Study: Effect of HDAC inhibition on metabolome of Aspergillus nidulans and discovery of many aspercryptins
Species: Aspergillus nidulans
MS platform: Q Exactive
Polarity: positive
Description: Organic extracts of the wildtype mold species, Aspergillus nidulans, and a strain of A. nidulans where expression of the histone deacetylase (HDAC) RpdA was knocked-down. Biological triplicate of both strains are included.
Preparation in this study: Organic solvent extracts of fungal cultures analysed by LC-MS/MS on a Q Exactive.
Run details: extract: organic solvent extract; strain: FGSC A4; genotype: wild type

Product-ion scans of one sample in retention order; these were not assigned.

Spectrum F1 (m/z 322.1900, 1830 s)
89.0602 29
109.1015 35
133.0858 21
149.0232 53
157.0494 326
194.0447 43
199.1327 999
200.1360 31
203.0912 155

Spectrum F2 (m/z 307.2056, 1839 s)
178.0498 63
179.0338 100
196.0603 186
201.1483 76
229.0858 163
235.1479 999
239.0660 525
247.0963 635
289.1948 133
307.2053 844

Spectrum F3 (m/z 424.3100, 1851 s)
251.1428 254
283.1690 416
293.1533 328
311.1639 377
325.1795 343
325.2157 346
343.1900 999
353.1745 262
371.1850 764
389.1954 501

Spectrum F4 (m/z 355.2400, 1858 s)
91.0578 45
103.0757 30
169.0470 71
177.0909 50
209.0782 57
249.1846 223
268.1931 133
285.0097 31
285.0389 43
355.2375 999

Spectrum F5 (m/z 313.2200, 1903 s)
91.0547 999
92.0581 28
149.0233 499
171.1168 33
189.1273 97
223.1480 124
241.1585 392
255.1742 47
295.2054 67
313.2160 79

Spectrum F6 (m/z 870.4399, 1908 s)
435.1285 215
436.1354 70
453.1387 999
454.1454 208
522.2094 253
523.2131 24

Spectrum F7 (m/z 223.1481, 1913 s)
149.0232 999
150.0266 33
177.0545 517
178.0579 22
200.9722 26
223.1479 137

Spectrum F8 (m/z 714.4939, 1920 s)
223.1481 76
241.1585 430
242.1617 22
295.2054 245
296.2092 21
313.2159 999
314.2195 65
371.2194 22
453.1392 22

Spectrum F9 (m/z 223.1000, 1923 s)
149.0233 999
150.0266 27
177.0546 529
200.9723 27
208.1246 26

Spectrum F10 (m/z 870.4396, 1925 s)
377.0866 20
435.1286 222
436.1358 68
453.1390 999
454.1457 191
522.2097 266
523.2137 21

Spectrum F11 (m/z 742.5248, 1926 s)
223.1480 84
241.1584 389
295.2054 254
299.0616 25
299.1635 31
313.2158 999
314.2192 79
376.2846 87
394.2945 38
601.5192 140

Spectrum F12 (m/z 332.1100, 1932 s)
97.0652 341
222.0760 999
223.1480 359
224.1514 73
241.1585 353
242.1619 73
255.1742 117
295.2055 115
314.1020 89
332.1126 442

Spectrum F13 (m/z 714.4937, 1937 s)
223.1479 79
241.1583 416
242.1617 21
295.2053 256
313.2157 999
314.2191 71

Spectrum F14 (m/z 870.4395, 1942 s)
435.1286 198
436.1358 96
453.1392 999
454.1457 186
522.2095 248
523.2137 23

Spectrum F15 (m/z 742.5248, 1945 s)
223.1477 79
241.1585 322
295.2053 209
299.0616 37
313.2159 999
314.2196 59
371.2189 27
376.2844 77
601.5182 158
602.5230 25

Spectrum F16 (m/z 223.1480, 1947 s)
149.0233 999
150.0267 35
177.0547 524
178.0579 23
200.9725 27
223.1481 236

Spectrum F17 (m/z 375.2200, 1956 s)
223.1480 404
237.1637 338
265.1586 188
283.1691 499
297.1847 454
325.0340 999
327.1952 219
329.0652 373
343.0446 648
357.0602 675

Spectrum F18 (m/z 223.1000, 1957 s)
149.0233 999
177.0546 521
200.9723 25

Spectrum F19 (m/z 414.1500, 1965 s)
205.0858 320
220.0604 267
222.0761 81
227.0888 451
267.1201 258
301.1411 98
372.2222 154
396.1439 999
397.0923 130
414.1538 941

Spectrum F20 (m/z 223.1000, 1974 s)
149.0233 999
150.0266 28
177.0546 519
178.0580 20
200.9724 22

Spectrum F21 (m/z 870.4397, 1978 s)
435.1286 43
436.1363 178
453.1390 999
454.1455 197
522.2097 240
523.2125 24

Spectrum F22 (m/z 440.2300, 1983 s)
283.1691 999
285.1848 441
311.1639 297
325.1796 551
327.1955 212
329.1747 314
341.1745 222
343.1901 656
371.1850 217
397.1642 238

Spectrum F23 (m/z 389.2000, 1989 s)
223.1479 945
251.1428 923
269.1533 616
283.1690 757
311.1638 541
311.2003 554
343.1900 487
352.1176 999
370.1280 430
371.1851 444

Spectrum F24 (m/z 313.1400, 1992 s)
91.0547 999
149.0233 505
171.1167 46
173.1325 34
189.1273 121
223.1480 171
237.1637 38
241.1584 502
255.1741 76
295.2054 115

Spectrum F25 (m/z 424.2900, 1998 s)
213.1484 999
223.1480 109
251.1429 122
269.1534 115
283.1690 160
311.1640 159
343.1901 229
361.2007 127
371.1851 223
389.1956 200

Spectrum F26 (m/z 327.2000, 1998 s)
98.9846 999
174.9921 376
253.1586 209
267.1742 140
285.0391 813
286.0425 256
291.1741 138
299.2004 114
309.1846 321
327.1952 718

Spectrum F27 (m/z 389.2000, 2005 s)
223.1479 832
251.1428 480
251.1791 318
269.1533 297
283.1690 645
285.0391 999
297.1845 294
311.2002 431
353.1017 866
371.1123 342

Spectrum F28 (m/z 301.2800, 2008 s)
240.2319 999
241.2354 37
283.2054 27

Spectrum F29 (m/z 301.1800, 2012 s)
240.2318 999
301.1793 312

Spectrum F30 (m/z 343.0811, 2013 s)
147.0915 125
209.1322 39
223.1478 45
283.1689 134
285.0390 38
301.1407 75
313.0702 77
325.0702 999
325.2149 40
343.0808 480

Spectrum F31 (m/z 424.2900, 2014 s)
213.1483 999
223.1480 62
251.1429 62
269.1534 43
283.1690 78
311.1640 65
343.1902 85
361.2005 77
371.1851 136
389.1956 106

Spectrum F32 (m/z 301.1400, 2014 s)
240.2320 999
301.1413 81

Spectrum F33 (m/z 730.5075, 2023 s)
86.0971 558
202.2166 171
284.1605 999
298.2490 183
299.2328 321
302.1711 539
316.2595 225
411.3330 359
412.3163 324
713.4803 249

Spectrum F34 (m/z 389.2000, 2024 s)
223.1481 999
251.1430 383
251.1793 641
269.1898 768
279.1743 618
283.1692 744
285.0392 411
297.1847 543
311.2004 491
353.1019 397

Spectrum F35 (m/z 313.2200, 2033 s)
91.0547 999
149.0233 514
189.1274 49
223.1480 115
225.1637 62
241.1585 200
253.1586 108
295.1692 52
295.2055 44
313.2161 116

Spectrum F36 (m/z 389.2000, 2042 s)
223.1479 784
251.1791 675
269.1534 415
269.1897 999
279.1741 568
283.1689 749
297.1846 514
311.1638 379
315.1587 557
353.2106 375

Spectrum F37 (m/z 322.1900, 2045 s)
149.0234 144
157.0496 999
203.0914 399
235.1481 477
243.1593 121
263.1429 613
264.1507 618
281.1534 234
287.1852 230
305.1533 152

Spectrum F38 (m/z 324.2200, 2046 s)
149.0233 963
209.1324 279
221.1323 187
235.1479 678
236.1510 197
263.1429 648
264.1505 999
265.1555 397
281.1532 258
283.1691 231

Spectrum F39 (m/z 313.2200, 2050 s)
91.0547 999
149.0233 491
223.1480 120
225.1636 89
241.1585 143
253.1585 148
285.1847 39
295.1691 68
295.2053 40
313.2162 86

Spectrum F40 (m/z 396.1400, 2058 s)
222.0759 999
254.1618 81
281.1536 43
282.1568 270
300.1674 67
314.1830 49
332.1934 61
342.1780 60
378.1333 74
396.1440 270

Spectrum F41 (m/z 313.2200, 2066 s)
91.0547 999
92.0581 26
149.0233 499
189.1274 29
223.1481 56
225.1638 25
241.1586 121
253.1587 46
295.2057 34
313.2161 144

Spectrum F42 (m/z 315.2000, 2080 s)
91.0547 546
92.0581 278
149.0234 233
150.0267 163
213.1637 119
242.1620 62
255.1743 134
256.1819 57
297.1850 132
315.1953 999

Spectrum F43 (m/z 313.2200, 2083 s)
91.0547 999
92.0581 34
149.0233 491
173.1325 26
189.1274 22
223.1480 38
241.1585 89
253.1586 26
295.2056 36
313.2159 301

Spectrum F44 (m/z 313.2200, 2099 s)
91.0546 999
92.0580 26
149.0233 484
223.1480 37
241.1585 82
253.1585 20
295.2056 29
313.2159 167

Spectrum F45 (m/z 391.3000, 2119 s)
71.0862 140
149.0233 999
167.0339 169
251.1429 102
267.1741 243
295.1690 447
296.1725 180
327.1952 116
337.1794 131
355.1901 128

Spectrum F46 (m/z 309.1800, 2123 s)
120.0446 99
147.0916 58
173.1325 48
209.1324 52
249.1637 190
263.1793 35
266.1286 999
267.1321 259
291.1743 40
291.2104 48

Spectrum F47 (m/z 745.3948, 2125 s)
239.1429 122
267.1742 465
285.1848 187
295.1691 999
309.1847 151
313.1796 164
327.1953 269
337.1795 314
345.2059 128
355.1901 313

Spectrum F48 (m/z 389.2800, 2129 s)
239.1428 143
267.1741 480
285.1846 164
295.1690 999
309.1846 188
313.1795 176
327.1952 262
337.1794 305
355.1900 297
389.2835 160

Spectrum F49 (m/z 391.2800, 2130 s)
149.0232 673
239.1427 185
267.1740 552
285.1845 176
295.1689 999
296.1723 367
309.1844 190
327.1950 241
337.1792 293
355.1898 270

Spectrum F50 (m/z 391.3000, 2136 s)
149.0233 815
239.1429 177
267.1742 532
268.1776 189
295.1691 999
296.1725 404
309.1847 172
327.1953 233
337.1795 283
355.1901 264

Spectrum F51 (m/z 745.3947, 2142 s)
184.0733 138
267.1742 441
285.1847 167
295.1691 999
309.1847 144
313.1797 158
327.1953 277
337.1795 353
345.2057 133
355.1902 283

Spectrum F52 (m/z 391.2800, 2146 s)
71.0862 143
149.0232 999
167.0338 172
267.1741 310
295.1690 568
296.1724 211
309.1846 106
327.1952 149
337.1794 167
355.1900 152

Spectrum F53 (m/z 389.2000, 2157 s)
209.1324 217
223.1480 188
251.1429 185
267.1741 185
269.1534 224
283.1690 999
295.1690 361
327.1952 120
337.1794 120
355.1901 121

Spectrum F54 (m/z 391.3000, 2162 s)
57.0707 47
71.0862 146
149.0233 999
167.0339 172
267.1743 87
295.1691 151
296.1725 61
327.1953 51
331.1902 52
391.2993 232

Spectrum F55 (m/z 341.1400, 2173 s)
253.1586 126
267.1379 153
281.1535 288
295.1328 298
295.1690 106
313.2161 108
323.1277 898
323.1638 308
323.2002 226
341.1383 999

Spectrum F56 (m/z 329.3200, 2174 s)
91.0547 22
98.9846 115
174.9922 30
268.2633 999
269.1534 39
269.2669 33
283.2056 35
311.2005 43
329.3160 129

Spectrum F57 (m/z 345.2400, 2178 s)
173.1325 148
187.1481 105
240.2321 315
241.2355 999
242.2388 111
271.1692 118
273.1848 181
285.1848 205
327.1963 130
327.2316 550

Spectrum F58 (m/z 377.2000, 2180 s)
211.1481 170
227.1641 189
253.1586 224
271.1691 656
273.1847 768
295.1692 197
297.1848 295
313.1796 597
315.1953 999
331.1902 696

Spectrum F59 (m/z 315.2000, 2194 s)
91.0547 796
92.0581 461
149.0233 346
150.0267 252
211.1481 347
237.1638 127
255.1742 999
297.1849 484
297.2210 120
315.1954 691

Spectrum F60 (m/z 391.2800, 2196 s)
71.0862 150
149.0233 999
167.0339 175
253.1585 199
281.1534 209
285.1847 187
295.1691 354
296.1725 125
313.1796 165
345.2058 176

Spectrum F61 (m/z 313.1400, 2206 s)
91.0547 999
149.0233 513
223.1482 42
225.1637 102
235.1480 499
239.1428 448
253.1223 275
253.1585 784
281.1534 337
295.1690 488

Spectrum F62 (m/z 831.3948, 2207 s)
223.0602 198
253.1585 304
281.1534 428
285.1847 340
295.1691 628
313.1796 333
323.1639 253
345.2058 444
441.1905 463
459.2011 999

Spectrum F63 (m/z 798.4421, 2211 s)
253.1586 216
281.1534 462
285.1848 327
295.1691 761
313.1796 687
327.1953 210
341.1746 152
345.2058 999
355.1901 436
373.2008 215

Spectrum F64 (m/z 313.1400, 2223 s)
91.0547 467
149.0233 255
221.1325 45
225.1637 95
235.1480 503
239.1429 743
253.1223 288
253.1585 999
281.1534 566
295.1691 537

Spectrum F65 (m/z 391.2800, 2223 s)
149.0232 361
235.1478 401
253.1583 734
281.1532 729
285.1844 659
295.1689 999
296.1722 359
313.1793 545
327.1949 374
345.2055 616

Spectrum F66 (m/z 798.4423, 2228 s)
253.1587 244
281.1536 719
285.1849 255
295.1692 700
313.1797 745
327.1954 346
341.1747 179
345.2060 999
355.1903 573
373.2009 223

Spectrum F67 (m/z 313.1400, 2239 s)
91.0547 999
149.0233 523
155.0855 34
225.1637 53
235.1480 280
239.1429 580
253.1225 153
253.1586 659
281.1534 447
295.1691 284

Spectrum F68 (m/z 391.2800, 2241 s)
149.0232 999
235.1479 263
253.1584 480
281.1533 492
285.1846 462
295.1689 681
296.1724 245
313.1794 361
327.1951 282
345.2056 416

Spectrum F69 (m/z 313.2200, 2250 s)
91.0547 999
149.0233 504
225.1637 34
235.1479 149
239.1428 263
253.1223 80
253.1584 332
281.1534 195
295.1690 151
313.2159 287

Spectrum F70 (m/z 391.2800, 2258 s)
71.0862 140
149.0232 999
167.0338 173
253.1584 225
281.1533 226
285.1846 223
295.1689 323
313.1794 176
327.1951 147
345.2057 202

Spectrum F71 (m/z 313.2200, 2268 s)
91.0547 999
92.0581 26
149.0233 499
235.1481 72
239.1429 120
253.1224 38
253.1585 150
281.1535 87
295.1692 75
313.2161 97

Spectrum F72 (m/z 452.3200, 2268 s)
175.1230 43
233.1534 199
241.1796 999
242.1831 43
325.1431 36
341.2108 44
349.1795 41
367.1902 80
385.2006 110
403.2113 45

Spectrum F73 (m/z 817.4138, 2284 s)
283.1693 32
299.2372 30
317.2474 106
323.2580 47
395.1828 320
409.1983 999
410.2019 69
413.1933 365
427.2089 881
428.2125 75

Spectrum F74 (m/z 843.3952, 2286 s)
249.1637 317
267.1741 999
295.1691 996
299.2004 591
309.1847 678
327.1952 504
337.1795 342
355.1902 261
359.2215 324
369.2059 298

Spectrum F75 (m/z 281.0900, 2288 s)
57.0707 64
113.9640 36
149.0234 334
150.0267 338
235.1481 140
239.1066 79
240.0680 391
253.1587 217
258.0787 999
259.0818 40

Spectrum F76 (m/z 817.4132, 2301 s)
89.0602 30
133.0860 40
317.2473 39
323.2578 88
395.1827 307
409.1982 947
410.2019 61
413.1932 385
427.2088 999
428.2121 73

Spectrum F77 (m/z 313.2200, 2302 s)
91.0547 999
149.0233 486
239.1428 148
239.1792 89
249.1636 136
253.1585 141
267.1741 147
285.1846 96
295.1690 162
313.2161 83

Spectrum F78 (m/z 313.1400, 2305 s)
91.0547 999
149.0233 498
239.1430 203
239.1793 173
249.1637 233
253.1587 195
253.1950 112
267.1742 256
285.1848 194
295.1692 252

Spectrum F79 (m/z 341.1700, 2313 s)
211.1480 151
225.1637 169
239.1792 299
249.1636 199
263.1793 326
267.1741 999
268.1817 209
281.1898 965
309.1846 746
323.2003 173

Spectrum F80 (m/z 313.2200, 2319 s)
91.0547 999
149.0233 512
239.1429 208
239.1793 224
249.1636 265
253.1586 223
267.1742 307
285.1847 231
295.1691 297
313.2160 332

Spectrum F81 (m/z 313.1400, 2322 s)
91.0547 999
149.0233 503
239.1430 171
239.1793 177
249.1637 219
253.1586 180
253.1949 113
267.1742 249
285.1848 185
295.1692 230

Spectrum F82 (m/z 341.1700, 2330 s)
239.1792 306
249.1636 214
253.1585 190
263.1792 317
267.1741 999
268.1818 216
281.1541 204
281.1897 977
309.1845 707
323.2003 178

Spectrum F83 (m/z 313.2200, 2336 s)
91.0547 999
149.0233 521
239.1429 66
239.1793 49
249.1636 57
253.1586 72
267.1742 63
285.1848 47
295.1692 72
313.2160 208

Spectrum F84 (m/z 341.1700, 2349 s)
239.1792 303
253.1585 362
263.1793 308
267.1741 999
268.1819 203
281.1537 477
281.1897 925
309.1847 680
323.0548 249
323.2005 208

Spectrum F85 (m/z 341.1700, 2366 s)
225.1637 202
235.1481 278
239.1794 289
253.1586 670
263.1793 272
267.1742 918
281.1536 999
281.1898 793
309.1847 679
323.1641 257

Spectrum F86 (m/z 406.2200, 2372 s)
283.1690 410
299.2003 970
301.2161 362
309.1846 500
309.2209 864
327.1953 945
327.2313 999
328.2348 383
341.2108 691
345.2058 796

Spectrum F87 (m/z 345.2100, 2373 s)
209.1323 257
211.1479 118
225.1635 151
253.1584 322
271.1690 126
285.1845 999
299.2003 96
313.1794 107
327.1950 263
345.2056 221

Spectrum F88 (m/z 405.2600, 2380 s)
267.1744 369
285.1849 249
299.2005 999
301.2162 407
309.1849 567
309.2212 462
327.1955 889
327.2315 517
341.2111 741
343.2267 352

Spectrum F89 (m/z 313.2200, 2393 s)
91.0547 999
92.0580 31
149.0233 509
173.1325 31
239.1429 22
253.1585 30
285.1848 31
295.1692 25
313.2159 168

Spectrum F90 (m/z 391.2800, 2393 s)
71.0862 142
149.0232 999
167.0338 165
285.1845 282
287.2002 224
295.1690 144
327.1951 153
329.2108 164
345.2057 88
373.1840 123

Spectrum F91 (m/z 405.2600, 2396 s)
267.1743 440
285.1848 259
299.2004 999
301.2161 351
309.1848 553
309.2211 339
327.1953 929
327.2313 395
341.2110 782
343.2266 347

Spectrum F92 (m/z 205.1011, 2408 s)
57.0707 106
87.0446 26
149.0232 999
150.0266 33
158.0528 24
163.9402 28
205.1011 676

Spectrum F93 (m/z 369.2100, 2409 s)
249.1636 350
267.1742 513
291.1742 134
295.1690 999
309.1848 171
309.2210 357
327.2316 184
337.1796 115
351.1955 159
369.2051 361

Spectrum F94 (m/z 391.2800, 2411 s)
71.0862 137
149.0232 999
167.0338 165
285.1845 169
285.2056 91
287.2002 124
295.1689 134
327.1950 101
329.2110 91
345.2056 52

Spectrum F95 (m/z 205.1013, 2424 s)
57.0707 100
87.0447 25
149.0233 999
150.0266 30
158.0529 24
203.0856 21
205.1012 784

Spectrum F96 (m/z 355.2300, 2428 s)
225.1272 188
239.1428 127
249.1636 248
267.1740 467
267.2103 166
295.1689 999
295.2050 359
309.1846 142
337.1794 286
355.2256 363

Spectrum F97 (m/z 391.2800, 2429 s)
71.0862 147
149.0233 999
167.0339 171
267.1742 148
285.1847 125
295.1691 317
296.1725 105
327.1953 105
337.1796 83
355.1902 80

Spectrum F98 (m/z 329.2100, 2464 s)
98.9845 999
174.9921 225
176.9892 114
255.1744 50
264.8727 50
285.1846 60
297.1851 43
311.2006 64
311.2367 72
329.2110 289

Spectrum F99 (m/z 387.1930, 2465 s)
175.0153 91
267.1740 152
275.0675 76
295.1689 99
309.1846 90
309.2208 134
327.2314 79
331.1299 999
341.2106 117
387.1934 105

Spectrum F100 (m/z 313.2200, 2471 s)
91.0546 999
92.0580 31
149.0232 508
173.1325 23
295.2054 22
313.2158 161

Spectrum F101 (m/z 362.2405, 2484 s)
211.1480 182
269.1899 262
287.2006 244
299.2004 240
301.2160 204
311.2003 743
312.2036 252
329.2108 427
343.2265 999
344.2299 384

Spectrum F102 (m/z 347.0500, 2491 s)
211.1481 132
255.1742 194
273.1847 386
285.1847 164
286.1888 102
287.2005 236
297.1847 334
315.1953 559
329.2108 999
347.0525 131

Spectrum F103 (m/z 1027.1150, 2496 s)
688.0294 345
689.0324 30
702.0451 752
703.0505 999
704.0547 107

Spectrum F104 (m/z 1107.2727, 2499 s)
647.1723 96
663.2104 92
665.1829 221
688.0295 64
689.1828 155
702.0448 999
703.0494 654
707.1932 504
721.2079 68
739.2195 288

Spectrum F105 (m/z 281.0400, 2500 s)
57.0707 203
58.0740 85
149.0233 999
150.0266 975
151.0271 70
240.0679 83
253.1583 65
258.0785 245
263.2003 66
281.0442 919

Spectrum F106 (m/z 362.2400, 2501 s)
211.1480 179
269.1899 269
287.2006 262
299.2004 236
301.2160 173
311.2003 745
312.2036 281
329.2109 429
343.2266 999
344.2299 404

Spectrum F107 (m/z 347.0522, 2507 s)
211.1481 157
255.1743 238
273.1848 259
285.1847 156
286.1884 163
287.2009 384
297.1848 248
315.1955 468
329.2112 933
347.0525 999

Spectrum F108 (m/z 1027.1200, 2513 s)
688.0292 328
689.0317 33
702.0450 777
703.0506 999
704.0544 93

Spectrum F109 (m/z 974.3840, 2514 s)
325.0704 435
409.1532 135
423.1686 734
451.1635 144
466.1744 250
494.2059 342
508.1861 128
510.1645 701
522.2009 999
650.3207 739

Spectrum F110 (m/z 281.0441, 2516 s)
57.0707 83
58.0740 26
149.0233 468
150.0266 460
151.0272 27
163.0754 15
240.0682 16
258.0786 109
263.2003 20
281.0442 999

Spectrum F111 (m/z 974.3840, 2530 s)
325.0705 161
409.1531 402
423.1687 181
437.1482 96
466.1743 146
480.1904 247
508.1855 590
510.1646 478
522.2009 283
650.3209 999

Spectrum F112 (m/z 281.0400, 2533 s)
57.0707 184
58.0740 84
83.0861 60
149.0233 999
150.0266 982
151.0271 67
240.0681 58
258.0784 174
263.2004 71
281.0442 952

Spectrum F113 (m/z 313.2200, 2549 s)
91.0547 999
149.0233 510
173.1326 28
213.1637 42
239.1793 100
267.2105 40
277.1950 33
285.2211 58
295.2055 84
313.2159 194

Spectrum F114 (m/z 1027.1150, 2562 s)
688.0295 339
689.0327 34
702.0454 743
703.0510 999
704.0549 102

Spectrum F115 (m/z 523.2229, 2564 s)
184.0733 630
185.0767 231
325.0705 158
431.1388 355
449.1493 798
467.1601 225
477.2172 175
487.2015 326
505.2119 546
523.2225 999

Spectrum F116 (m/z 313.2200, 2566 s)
91.0547 999
149.0233 507
213.1637 100
237.1637 49
239.1792 210
267.2105 86
277.1951 70
285.2211 133
295.2055 194
313.2160 289

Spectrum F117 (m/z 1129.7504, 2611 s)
86.0970 34
104.1074 772
184.0733 875
258.1094 23
502.3292 248
520.3397 999
521.3430 75
632.3987 20

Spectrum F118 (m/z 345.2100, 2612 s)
209.1324 133
225.1637 95
253.1585 222
271.1691 119
285.1847 930
286.1918 144
313.1797 79
324.6856 195
327.1954 203
345.2057 999
